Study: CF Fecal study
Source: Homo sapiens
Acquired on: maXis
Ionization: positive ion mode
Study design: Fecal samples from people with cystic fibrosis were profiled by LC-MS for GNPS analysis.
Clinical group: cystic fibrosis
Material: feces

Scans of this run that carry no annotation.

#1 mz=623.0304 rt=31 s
m/z: 125.9916 167.9995 267.9438 269.9371 289.9462 309.9501 329.9610 331.9525 333.9471 351.9629 393.9676 413.9790 415.9739 416.9538 455.9795 475.9926 477.9906 540.0042 541.0076 558.0172 619.4302 623.0323
Abund: 21 13 15 17 13 15 22 39 16 15 35 28 22 14 20 35 60 100 24 23 14 79

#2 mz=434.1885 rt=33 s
m/z: 112.1154 129.1376 147.1084 155.1119 169.0987 201.0675 306.1330 309.2151 323.1546 374.1645 434.1888
Abund: 6 7 7 4 14 9 6 5 6 6 100

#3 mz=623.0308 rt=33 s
m/z: 97.0279 245.9348 269.9384 279.1425 287.9458 288.9348 289.9426 311.9453 329.9529 331.9529 333.9450 353.9561 373.9649 393.9684 413.9738 415.9716 455.9843 475.9943 477.9870 540.0044 558.0162 623.0309
Abund: 12 16 12 13 22 11 16 14 14 33 16 15 14 44 20 22 17 25 41 71 22 100

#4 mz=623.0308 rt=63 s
m/z: 125.9911 168.0018 269.9387 287.9475 289.9436 290.0073 290.9290 331.9523 349.9654 353.9553 373.9623 391.9767 393.9697 413.9738 415.9738 455.9868 475.9933 477.9879 540.0052 541.0051 558.0146 623.0331
Abund: 10 13 14 13 22 9 10 30 9 10 12 10 33 22 19 27 34 46 75 9 31 100

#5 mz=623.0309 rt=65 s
m/z: 269.9373 288.9290 290.9253 329.9571 331.9532 349.9633 351.9591 353.9557 373.9636 393.9712 395.9643 413.9728 415.9760 455.9883 457.9823 475.9937 477.9897 478.9791 540.0056 541.0118 558.0187 623.0306
Abund: 20 12 13 11 41 11 21 14 13 33 16 21 13 29 11 38 47 12 82 17 37 100

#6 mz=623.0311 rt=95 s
m/z: 288.9281 289.9428 291.9391 329.9522 331.9548 333.9510 351.9591 352.9443 391.9715 393.9708 413.9740 415.9727 455.9855 457.9838 475.9928 477.9863 478.9825 540.0051 541.0093 558.0172 559.0082 623.0293
Abund: 17 26 16 20 27 21 20 15 17 35 33 22 46 16 36 44 18 100 20 42 15 80

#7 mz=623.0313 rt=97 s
m/z: 168.0020 247.9311 269.9396 274.9310 289.9404 291.9363 309.9508 311.9444 331.9523 333.9464 351.9627 393.9706 413.9738 415.9736 455.9854 457.9843 475.9927 477.9856 540.0056 541.0074 558.0139 623.0294
Abund: 19 15 14 14 16 14 14 14 31 19 21 46 22 24 38 18 36 55 100 15 23 95

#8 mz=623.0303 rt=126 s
m/z: 125.9909 204.9714 245.9411 270.9791 274.9319 287.9473 289.9451 290.9273 331.9545 351.9613 371.9652 373.9612 393.9723 413.9771 414.9670 415.9745 455.9898 475.9937 477.9885 540.0046 558.0175 623.0295
Abund: 13 14 19 11 18 18 15 13 32 16 23 14 49 27 13 27 29 27 47 94 47 100

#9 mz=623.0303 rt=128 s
m/z: 125.9902 274.9327 287.9510 289.9409 290.9263 291.9401 311.9448 331.9536 351.9583 353.9590 373.9588 393.9693 395.9642 413.9767 415.9758 455.9877 457.9819 475.9943 477.9904 540.0038 558.0164 623.0302
Abund: 17 17 13 16 14 15 15 23 24 14 13 38 20 25 17 43 19 35 58 83 38 100

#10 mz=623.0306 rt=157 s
m/z: 247.9305 287.9504 289.9450 311.9464 331.9553 333.9455 349.9675 351.9602 353.9542 393.9677 394.9782 395.9593 413.9769 415.9748 455.9902 475.9929 477.9898 478.9866 540.0046 541.0078 558.0193 623.0305
Abund: 10 11 17 12 27 15 12 24 14 33 10 18 18 14 23 23 49 11 58 12 36 100

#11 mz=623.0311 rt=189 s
m/z: 287.9441 289.9446 309.9501 311.9480 331.9531 333.9465 351.9607 353.9547 373.9619 393.9685 413.9778 415.9741 455.9856 457.9816 475.9926 476.9986 477.9915 478.9888 540.0059 541.0084 558.0129 623.0317
Abund: 13 19 13 14 36 17 37 14 13 46 28 18 44 15 39 16 47 14 77 13 44 100

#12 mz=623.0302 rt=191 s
m/z: 226.9847 269.9388 274.9313 289.9427 290.9243 316.9412 331.9548 349.9636 351.9604 353.9578 354.9383 393.9694 413.9765 415.9721 455.9850 475.9906 477.9882 478.9849 540.0046 541.0061 558.0135 623.0311
Abund: 13 15 14 28 21 12 33 12 23 13 18 53 27 16 24 49 40 13 79 26 48 100

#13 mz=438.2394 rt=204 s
m/z: 107.0468 120.0805 133.0635 147.1099 162.0691 207.1184 253.1116 419.1753 438.2381
Abund: 20 22 19 13 19 22 12 16 100

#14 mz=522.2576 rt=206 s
m/z: 193.1014 243.1330 264.1252 279.1367 486.2201 486.2581 487.2246 522.2578
Abund: 12 17 19 21 22 31 12 100

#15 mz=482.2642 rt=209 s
m/z: 136.0746 147.1121 266.0869 268.1270 312.2073 482.2616
Abund: 10 10 15 15 11 100

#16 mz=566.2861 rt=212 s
m/z: 157.0607 196.1032 231.1011 295.0623 307.0614 349.0688 351.0758 355.0891 361.0681 379.0836 391.0840 409.0891 427.0963 481.1120 510.2350 511.1149 529.1329 547.1420 566.2851
Abund: 5 5 4 5 5 7 8 5 6 7 12 7 7 5 6 8 7 12 100

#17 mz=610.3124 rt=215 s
m/z: 169.1319 197.1274 198.1329 213.1228 214.1263 215.1388 296.1971 297.1940 395.2636 396.2650 593.3781 607.3826 608.3804 610.3105
Abund: 63 57 8 97 18 9 31 9 15 21 9 39 44 100

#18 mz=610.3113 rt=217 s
m/z: 116.0682 169.1322 178.0509 197.1283 198.1295 199.1456 213.1237 214.1269 296.1986 326.2299 395.2654 396.2679 592.3845 607.3751 607.4714 608.1799 608.3863 610.3113
Abund: 10 23 6 43 8 6 45 13 21 9 17 10 7 56 7 9 29 100

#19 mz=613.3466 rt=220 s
m/z: 157.1010 186.0903 215.1391 227.1392 387.2156 438.2709 566.2495 610.3043 610.3895 611.3419 613.3397
Abund: 3 5 10 3 7 3 3 4 3 4 100

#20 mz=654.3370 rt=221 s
m/z: 200.1384 651.2970 652.3068 652.3974 654.3359
Abund: 9 7 11 8 100

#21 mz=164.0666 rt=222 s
m/z: 88.0281 115.0551 117.0423 122.0359 123.0439 124.0523 129.0468 130.0503 137.0575 138.0669 164.0668
Abund: 2 2 3 3 8 2 4 5 2 7 100

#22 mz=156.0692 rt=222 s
m/z: 102.0410 114.0416 115.0477 116.0516 122.0531 127.0472 156.0689
Abund: 5 8 10 4 7 4 100

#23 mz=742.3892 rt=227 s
m/z: 173.0915 258.1446 453.1058 738.4326 742.3934
Abund: 12 7 7 14 100

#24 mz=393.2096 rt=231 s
m/z: 120.0816 142.0333 149.0598 201.1248 210.1414 212.1087 213.1141 221.1252 226.1217 241.1382 256.1033 263.1544 270.1160 271.1199 272.1233 273.1363 296.1380 319.1348 391.1875
Abund: 7 4 4 7 4 9 4 5 8 4 5 4 4 100 31 5 4 6 6

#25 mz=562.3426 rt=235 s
m/z: 133.0850 177.1140 243.1271 261.1292 283.1730 287.1561 305.1536 327.2054 331.1712 349.1846 393.2094 437.2330 545.3158 545.8232 546.3183 553.8288 554.3339 554.8262 556.3077 556.8090 557.3089 562.3432
Abund: 47 16 13 22 12 14 18 12 13 11 19 30 45 12 18 43 15 12 100 39 11 13

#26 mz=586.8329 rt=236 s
m/z: 111.0448 133.0857 173.0823 177.1126 239.1512 243.1218 261.1301 305.1560 331.1787 349.1846 393.2041 437.2341 503.2545 567.3284 567.8281 575.8414 576.3415 576.8358 578.3180 578.8217 579.3234 579.8279
Abund: 16 53 13 35 18 19 23 19 14 15 13 15 14 34 28 38 22 18 100 55 25 12

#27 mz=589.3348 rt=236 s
m/z: 111.0439 133.0861 155.0716 173.0745 177.1118 195.1243 221.1417 261.1328 283.1723 316.1825 331.1725 349.1823 375.2065 393.2110 394.2144 437.2373 578.3231 578.8231 579.3257 586.2968 586.8228 587.3134
Abund: 26 37 21 21 35 29 20 24 22 17 19 19 19 18 29 20 56 100 33 32 39 28

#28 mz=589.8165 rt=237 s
m/z: 133.0867 177.1112 217.1070 239.1519 243.1276 261.1329 287.1475 305.1595 331.1739 349.1834 371.2376 393.2063 437.2363 481.2600 578.3207 578.8207 579.3230 586.2983 586.8266 587.3200 587.3386 589.8131
Abund: 58 19 19 17 17 23 14 16 15 21 13 29 22 15 50 58 25 26 25 13 15 100

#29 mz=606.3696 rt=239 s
m/z: 133.0861 137.0616 155.0696 177.1119 217.1052 229.1569 243.1207 261.1340 305.1567 349.1812 375.2014 393.2087 437.2334 553.3013 589.3394 589.8459 597.8550 598.3553 598.8636 600.3320 600.8339 601.3350
Abund: 38 11 14 18 11 12 13 10 13 10 10 24 26 13 31 23 42 39 14 100 60 12

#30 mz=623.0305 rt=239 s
m/z: 125.9892 133.0859 177.1116 204.9758 247.9342 283.1758 310.0167 331.9593 351.9615 353.9575 393.9684 395.9671 413.9731 415.9694 455.9869 457.9812 475.9944 477.9879 540.0062 541.0060 558.0145 623.0311
Abund: 19 28 18 16 14 25 17 19 16 22 65 20 27 33 20 15 28 45 92 23 52 100
